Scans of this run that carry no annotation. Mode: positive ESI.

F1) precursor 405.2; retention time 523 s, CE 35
strong (>30%): 386.7 405.0
medium (5-30%): 224.7 258.7 294.7 359.0 360.0 369.2 384.9 387.6

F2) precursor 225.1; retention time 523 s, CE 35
strong (>30%): 224.8
medium (5-30%): 206.8
weak (<5%): 188.8

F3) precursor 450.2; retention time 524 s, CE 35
strong (>30%): 252.6 270.7 324.7
medium (5-30%): 206.8 216.9 224.7 234.8 270.0 431.9 432.6

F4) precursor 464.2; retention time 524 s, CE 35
strong (>30%): 284.6 324.6
medium (5-30%): 162.7 288.6 428.6 445.9 446.5
weak (<5%): 144.7

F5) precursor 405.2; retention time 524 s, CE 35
strong (>30%): 386.8 404.9
medium (5-30%): 224.7 258.3 273.7 294.8 341.8 358.9 359.9 387.8

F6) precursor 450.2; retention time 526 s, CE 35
strong (>30%): 252.8 270.7 324.6
medium (5-30%): 206.8 216.9 224.7 234.9 270.0 432.4
weak (<5%): 252.1

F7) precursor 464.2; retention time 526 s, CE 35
strong (>30%): 284.8 324.7
medium (5-30%): 162.6 284.2 288.7 428.6 446.3
weak (<5%): 144.7

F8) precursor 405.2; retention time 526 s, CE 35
strong (>30%): 294.7 386.6 405.0
medium (5-30%): 240.7 273.8 341.9 358.8 359.6 387.7 396.4

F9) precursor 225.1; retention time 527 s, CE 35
strong (>30%): 224.8
medium (5-30%): 206.8
weak (<5%): 178.9 188.8

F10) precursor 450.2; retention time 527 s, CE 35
strong (>30%): 270.6 324.6
medium (5-30%): 216.8 234.8 252.7 432.3
weak (<5%): 206.9 224.7

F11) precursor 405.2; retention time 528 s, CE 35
strong (>30%): 404.9
medium (5-30%): 224.8 294.1 294.8 341.6 358.5 359.8 386.7 387.6
weak (<5%): 369.1

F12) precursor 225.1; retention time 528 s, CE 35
strong (>30%): 224.8
medium (5-30%): 206.8
weak (<5%): 188.9

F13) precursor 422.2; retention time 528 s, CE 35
strong (>30%): 404.5
medium (5-30%): 242.7 294.7 386.4 403.2 421.8
weak (<5%): 224.8

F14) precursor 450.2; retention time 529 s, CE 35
strong (>30%): 252.7 270.7 324.6
medium (5-30%): 206.8 216.7 234.8 252.0 270.0 431.6 432.4

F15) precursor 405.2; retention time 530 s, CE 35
strong (>30%): 294.9 404.9
medium (5-30%): 294.2 311.8 341.8 358.7 359.5 386.6 387.5 398.6

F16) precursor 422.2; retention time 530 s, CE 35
strong (>30%): 404.5
medium (5-30%): 224.8 242.7 294.7 386.0 386.7 403.9 421.9

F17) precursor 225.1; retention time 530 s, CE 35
strong (>30%): 206.8
medium (5-30%): 188.9

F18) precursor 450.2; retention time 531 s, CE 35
strong (>30%): 252.7 270.5 324.6
medium (5-30%): 216.7 234.8 431.5 432.5
weak (<5%): 206.8 224.7

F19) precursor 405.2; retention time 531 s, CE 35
strong (>30%): 386.8 404.9
medium (5-30%): 222.7 224.7 294.8 341.3 359.2 359.9 368.9 387.9

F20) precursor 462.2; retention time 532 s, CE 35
strong (>30%): 426.6 444.5
medium (5-30%): 264.9 425.8 443.7

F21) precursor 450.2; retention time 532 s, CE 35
strong (>30%): 270.8 271.6 324.7 325.7
medium (5-30%): 235.8 252.8 253.7 270.1 432.7 433.5

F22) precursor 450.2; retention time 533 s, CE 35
strong (>30%): 270.5 324.6
medium (5-30%): 216.8 234.8 252.1 252.7 431.8 432.4
weak (<5%): 224.8

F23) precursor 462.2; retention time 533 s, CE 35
strong (>30%): 426.4 444.5
medium (5-30%): 264.9 425.6 443.5

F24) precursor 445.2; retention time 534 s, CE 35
strong (>30%): 313.8 409.7 426.6 445.0
medium (5-30%): 151.7 264.9 398.6 409.0 425.9 427.9

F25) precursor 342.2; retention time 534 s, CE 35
strong (>30%): 324.4
medium (5-30%): 162.8 323.5 341.8

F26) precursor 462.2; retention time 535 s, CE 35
strong (>30%): 426.4 444.4
medium (5-30%): 264.9 425.5 443.5

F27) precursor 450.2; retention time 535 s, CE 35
strong (>30%): 270.6 324.8
medium (5-30%): 216.7 234.8 252.1 252.7 324.1 432.4 449.9
weak (<5%): 431.5

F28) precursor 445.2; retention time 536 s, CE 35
strong (>30%): 151.7 313.7 409.1 409.7 426.6 444.9
medium (5-30%): 264.9 398.7 425.9 427.7

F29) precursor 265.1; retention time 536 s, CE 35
strong (>30%): 264.8
medium (5-30%): 246.8
weak (<5%): 228.8 234.9

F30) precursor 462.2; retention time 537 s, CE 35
strong (>30%): 426.5 444.5
medium (5-30%): 264.8 425.5 443.7
weak (<5%): 442.7

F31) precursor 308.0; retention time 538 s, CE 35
strong (>30%): 307.7
weak (<5%): 261.9 265.6 279.7 289.8 290.8 299.0

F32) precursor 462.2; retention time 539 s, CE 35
strong (>30%): 426.4 443.8 444.5
medium (5-30%): 264.8

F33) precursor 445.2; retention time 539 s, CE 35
strong (>30%): 151.7 313.8 409.8 426.6 444.8
medium (5-30%): 264.9 398.4 409.0 425.9 427.9

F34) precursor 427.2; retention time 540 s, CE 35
strong (>30%): 264.9
medium (5-30%): 184.7 296.6 314.8 408.7 426.8

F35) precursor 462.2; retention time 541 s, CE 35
strong (>30%): 426.6 444.5
medium (5-30%): 264.8 425.8 443.3

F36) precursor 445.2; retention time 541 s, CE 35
strong (>30%): 151.7 313.8 409.8 426.5 444.9
medium (5-30%): 264.9 398.6 399.8 409.2 427.8

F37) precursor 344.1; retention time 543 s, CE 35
strong (>30%): 146.7 164.7 343.9
medium (5-30%): 179.8 181.7 308.8 326.5

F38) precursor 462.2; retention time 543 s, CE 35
strong (>30%): 426.5 444.3
medium (5-30%): 264.9 425.7 443.2

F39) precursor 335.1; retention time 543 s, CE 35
strong (>30%): 334.8
medium (5-30%): 158.8 200.8 214.7 298.8 316.8
weak (<5%): 186.8 196.7 232.8 242.8

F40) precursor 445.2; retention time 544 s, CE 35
strong (>30%): 151.7 313.8 409.9 426.6 444.9
medium (5-30%): 264.9 282.8 409.1 426.0 427.8

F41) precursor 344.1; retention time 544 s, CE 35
strong (>30%): 146.8 164.7 343.8
medium (5-30%): 179.8 181.7 308.6 326.3

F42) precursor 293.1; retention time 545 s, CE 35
strong (>30%): 292.8
weak (<5%): 246.8 274.8

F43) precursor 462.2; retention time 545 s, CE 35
strong (>30%): 426.4 444.4
medium (5-30%): 264.8 443.0 443.7

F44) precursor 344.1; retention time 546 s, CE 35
strong (>30%): 146.7 164.7 343.8
medium (5-30%): 179.8 181.7 308.6
weak (<5%): 326.7

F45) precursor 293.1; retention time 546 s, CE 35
strong (>30%): 292.8

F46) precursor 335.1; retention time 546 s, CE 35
strong (>30%): 334.8
medium (5-30%): 158.8 200.7 214.7 298.9 316.8
weak (<5%): 186.8 196.8 232.9 242.9

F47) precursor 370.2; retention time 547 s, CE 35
strong (>30%): 334.9 352.5

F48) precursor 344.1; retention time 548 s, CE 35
strong (>30%): 164.7 343.7
medium (5-30%): 146.7 179.8 181.7 308.1 308.8
weak (<5%): 326.6

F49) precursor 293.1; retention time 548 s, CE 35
strong (>30%): 292.8
weak (<5%): 246.8

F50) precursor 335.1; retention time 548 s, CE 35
strong (>30%): 334.8
medium (5-30%): 158.8 200.8 214.7 298.8 316.8
weak (<5%): 186.8 196.7 232.8 242.7

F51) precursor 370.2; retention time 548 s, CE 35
strong (>30%): 334.9 352.5

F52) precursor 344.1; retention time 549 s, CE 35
strong (>30%): 146.7 164.7 343.8
medium (5-30%): 179.8 181.7 308.7
weak (<5%): 308.0 326.5

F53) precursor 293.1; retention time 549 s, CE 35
strong (>30%): 292.9
weak (<5%): 246.8 274.8

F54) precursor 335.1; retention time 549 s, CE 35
strong (>30%): 334.9
medium (5-30%): 158.8 200.8 214.8 298.8 316.8
weak (<5%): 186.7 196.7 232.8 242.8

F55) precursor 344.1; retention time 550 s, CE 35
strong (>30%): 147.8 164.7 165.7 309.6
medium (5-30%): 146.7 179.8 180.7 181.7 182.8 308.9

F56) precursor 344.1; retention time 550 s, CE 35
strong (>30%): 146.8 164.7 343.8
medium (5-30%): 179.8 181.7 308.6
weak (<5%): 326.4

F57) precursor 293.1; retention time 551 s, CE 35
strong (>30%): 292.8
weak (<5%): 274.9

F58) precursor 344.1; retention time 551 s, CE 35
strong (>30%): 147.7 164.7 165.7 309.6
medium (5-30%): 146.7 179.8 180.7 181.7 182.8 327.5

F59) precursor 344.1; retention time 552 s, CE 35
strong (>30%): 146.7 164.8 343.8
medium (5-30%): 179.8 181.7 308.7 326.4

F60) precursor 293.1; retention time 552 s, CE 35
strong (>30%): 292.8
weak (<5%): 246.8 274.9

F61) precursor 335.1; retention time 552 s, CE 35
strong (>30%): 334.8
medium (5-30%): 158.8 200.8 214.7 298.9 316.8
weak (<5%): 186.8 196.8 232.9 242.7

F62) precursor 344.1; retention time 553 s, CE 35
strong (>30%): 147.8 164.7 165.7 309.7
medium (5-30%): 146.8 179.7 180.8 181.7 182.7 309.0

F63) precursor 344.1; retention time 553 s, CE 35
strong (>30%): 146.8 164.7 343.8
medium (5-30%): 179.7 181.8 308.8
weak (<5%): 308.1 326.5

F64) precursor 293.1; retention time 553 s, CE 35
strong (>30%): 292.8

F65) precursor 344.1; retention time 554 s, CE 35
strong (>30%): 147.7 164.7 165.8 309.7
medium (5-30%): 146.7 179.7 180.8 181.7 182.7 327.6

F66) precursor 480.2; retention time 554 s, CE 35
strong (>30%): 324.7
medium (5-30%): 138.6 162.7 282.9 288.6 300.5 324.1 444.7 462.3
weak (<5%): 270.8

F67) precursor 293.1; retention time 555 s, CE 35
strong (>30%): 292.8

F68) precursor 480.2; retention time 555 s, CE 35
strong (>30%): 324.6
medium (5-30%): 138.7 162.7 282.7 288.6 300.0 300.7 324.0 444.7 462.2

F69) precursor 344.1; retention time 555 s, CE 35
strong (>30%): 146.6 147.8 164.7 165.8 309.9
medium (5-30%): 179.8 180.8 181.8 182.8 309.2

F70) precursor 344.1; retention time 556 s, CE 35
strong (>30%): 146.8 164.8 343.9
medium (5-30%): 179.8 181.7 308.6
weak (<5%): 326.5

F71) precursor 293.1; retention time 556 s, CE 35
strong (>30%): 292.8
weak (<5%): 274.8

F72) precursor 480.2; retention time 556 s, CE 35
strong (>30%): 324.6
medium (5-30%): 138.7 162.7 282.7 288.7 300.6 444.7
weak (<5%): 462.2

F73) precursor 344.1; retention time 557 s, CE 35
strong (>30%): 147.8 164.7 165.8 309.8
medium (5-30%): 146.7 179.8 180.7 181.8 182.7 309.1

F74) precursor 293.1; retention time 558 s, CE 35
strong (>30%): 292.9
weak (<5%): 246.8 275.0

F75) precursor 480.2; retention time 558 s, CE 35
strong (>30%): 324.6
medium (5-30%): 138.7 162.6 288.7 300.5 444.5
weak (<5%): 282.8 462.3

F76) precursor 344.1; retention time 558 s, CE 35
strong (>30%): 147.8 164.8 165.7 309.8
medium (5-30%): 146.7 179.7 180.8 181.8 182.7 309.0

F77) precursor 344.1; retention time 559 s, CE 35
strong (>30%): 146.7 164.7 343.8
medium (5-30%): 179.7 181.7 308.7
weak (<5%): 308.0 326.6

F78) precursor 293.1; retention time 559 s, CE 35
strong (>30%): 292.8
weak (<5%): 246.8 274.9

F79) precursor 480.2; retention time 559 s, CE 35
strong (>30%): 324.8
medium (5-30%): 138.8 162.7 288.8 300.5 324.2
weak (<5%): 270.7 444.6

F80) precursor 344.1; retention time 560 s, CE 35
strong (>30%): 147.7 164.7 165.8 309.7
medium (5-30%): 146.8 179.8 180.8 181.7 182.7 309.0

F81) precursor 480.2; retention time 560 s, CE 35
strong (>30%): 324.6
medium (5-30%): 138.8 162.8 288.6 300.5
weak (<5%): 270.7 462.2

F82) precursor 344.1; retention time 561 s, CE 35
strong (>30%): 146.7 164.7 343.8
medium (5-30%): 179.8 181.7 308.1 308.8
weak (<5%): 326.5

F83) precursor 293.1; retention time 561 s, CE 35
strong (>30%): 292.8
weak (<5%): 246.7 274.8

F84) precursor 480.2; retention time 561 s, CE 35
strong (>30%): 324.7 325.6
medium (5-30%): 138.7 139.8 162.7 289.6 300.6 301.6 463.2
weak (<5%): 288.6

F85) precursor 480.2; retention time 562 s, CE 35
strong (>30%): 324.7
medium (5-30%): 138.8 162.7 288.7 300.6 324.0
weak (<5%): 462.2

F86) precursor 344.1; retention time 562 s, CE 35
strong (>30%): 146.7 164.7 343.8
medium (5-30%): 179.7 181.7 308.2 308.8 326.4

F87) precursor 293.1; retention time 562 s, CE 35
strong (>30%): 292.9
weak (<5%): 274.8

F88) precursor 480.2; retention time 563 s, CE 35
strong (>30%): 324.7 325.7
medium (5-30%): 138.7 162.6 288.6 289.6 300.5 301.4 462.9
weak (<5%): 139.7

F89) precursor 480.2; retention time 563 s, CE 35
strong (>30%): 324.6
medium (5-30%): 138.7 162.7 288.6 300.4
weak (<5%): 270.7 462.2

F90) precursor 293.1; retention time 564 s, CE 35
strong (>30%): 292.8
weak (<5%): 246.8 274.8

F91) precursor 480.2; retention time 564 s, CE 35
strong (>30%): 324.6 325.7
medium (5-30%): 138.7 162.6 288.6 289.7 300.7 301.6 463.1
weak (<5%): 139.7

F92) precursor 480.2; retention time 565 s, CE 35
strong (>30%): 324.6
medium (5-30%): 138.7 162.7 288.7 300.6

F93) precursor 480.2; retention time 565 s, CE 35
strong (>30%): 324.9 325.8
medium (5-30%): 138.7 162.6 288.7 289.7 300.4 301.5 324.1 462.9

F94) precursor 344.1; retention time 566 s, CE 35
strong (>30%): 146.7 164.7 343.7
medium (5-30%): 179.8 181.7 308.0 308.8 326.7

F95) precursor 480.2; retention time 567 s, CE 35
strong (>30%): 324.6
medium (5-30%): 138.7 162.8 288.7 300.7

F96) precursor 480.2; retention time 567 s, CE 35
strong (>30%): 324.6 325.8
medium (5-30%): 138.7 139.7 162.6 288.7 289.7 300.8 301.5 463.3

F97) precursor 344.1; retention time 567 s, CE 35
strong (>30%): 146.7 164.7
medium (5-30%): 179.8 181.7 308.7 325.7 326.7
weak (<5%): 308.0

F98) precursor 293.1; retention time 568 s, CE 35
strong (>30%): 292.8
weak (<5%): 246.9 247.8 274.8

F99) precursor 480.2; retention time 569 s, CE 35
strong (>30%): 324.6
medium (5-30%): 138.8 162.6 288.6 300.6

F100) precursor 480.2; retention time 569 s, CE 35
strong (>30%): 324.9 325.7
medium (5-30%): 138.7 162.6 288.6 289.6 300.5 301.4 324.1 463.3

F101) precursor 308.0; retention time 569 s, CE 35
strong (>30%): 307.7
weak (<5%): 265.7 289.7 290.7

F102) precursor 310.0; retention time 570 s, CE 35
strong (>30%): 309.6
weak (<5%): 246.0 267.6 268.7 281.8 291.8 292.8

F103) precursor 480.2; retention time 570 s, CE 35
strong (>30%): 324.6
medium (5-30%): 138.7 162.6 288.6 300.5 462.2
weak (<5%): 270.7

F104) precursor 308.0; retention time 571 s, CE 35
strong (>30%): 307.6
weak (<5%): 262.2 265.7 266.7 279.9 289.9

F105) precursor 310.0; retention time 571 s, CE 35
strong (>30%): 309.7
weak (<5%): 267.6 281.8 291.7

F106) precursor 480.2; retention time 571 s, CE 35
strong (>30%): 324.8 325.8
medium (5-30%): 138.7 162.7 288.6 300.3 301.4 324.1 445.7 463.2

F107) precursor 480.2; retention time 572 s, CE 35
strong (>30%): 324.6
medium (5-30%): 138.8 162.7 288.7 300.5
weak (<5%): 444.5

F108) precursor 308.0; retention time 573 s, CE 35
strong (>30%): 307.7
weak (<5%): 265.7 266.7 279.8 289.7 290.8

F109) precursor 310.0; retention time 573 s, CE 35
strong (>30%): 309.7
weak (<5%): 267.6 281.8 291.8

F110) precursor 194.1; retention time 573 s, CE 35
strong (>30%): 193.8
weak (<5%): 165.9

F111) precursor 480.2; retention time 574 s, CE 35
strong (>30%): 324.6
medium (5-30%): 138.7 162.6 288.6 300.4 444.7
weak (<5%): 282.8

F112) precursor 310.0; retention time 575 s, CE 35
strong (>30%): 309.7
weak (<5%): 267.7 281.8 291.9

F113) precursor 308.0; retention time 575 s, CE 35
strong (>30%): 307.6
weak (<5%): 178.9 261.8 262.9 265.7 266.8 272.8 279.8 289.9 290.8

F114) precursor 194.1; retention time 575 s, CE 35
strong (>30%): 193.8
weak (<5%): 165.8

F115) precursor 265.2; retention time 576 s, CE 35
strong (>30%): 264.8
weak (<5%): 246.8

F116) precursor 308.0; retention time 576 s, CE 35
strong (>30%): 307.7
weak (<5%): 248.8 262.8 265.6 272.3 279.8 289.7

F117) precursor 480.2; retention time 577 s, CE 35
strong (>30%): 324.7
medium (5-30%): 138.7 282.7 288.6 299.8 300.6 324.1 439.8 444.5 462.3

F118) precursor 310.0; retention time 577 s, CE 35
strong (>30%): 309.7
weak (<5%): 267.6 281.8 291.8

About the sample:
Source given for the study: Solanum lycopersicum
MS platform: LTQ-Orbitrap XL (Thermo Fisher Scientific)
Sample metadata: dev stage: stage 1 fruit; organism: Solanum lycopersicum; ecotype: Micro-Tom; tissue: fruit; cultivar: Micro-Tom
Study: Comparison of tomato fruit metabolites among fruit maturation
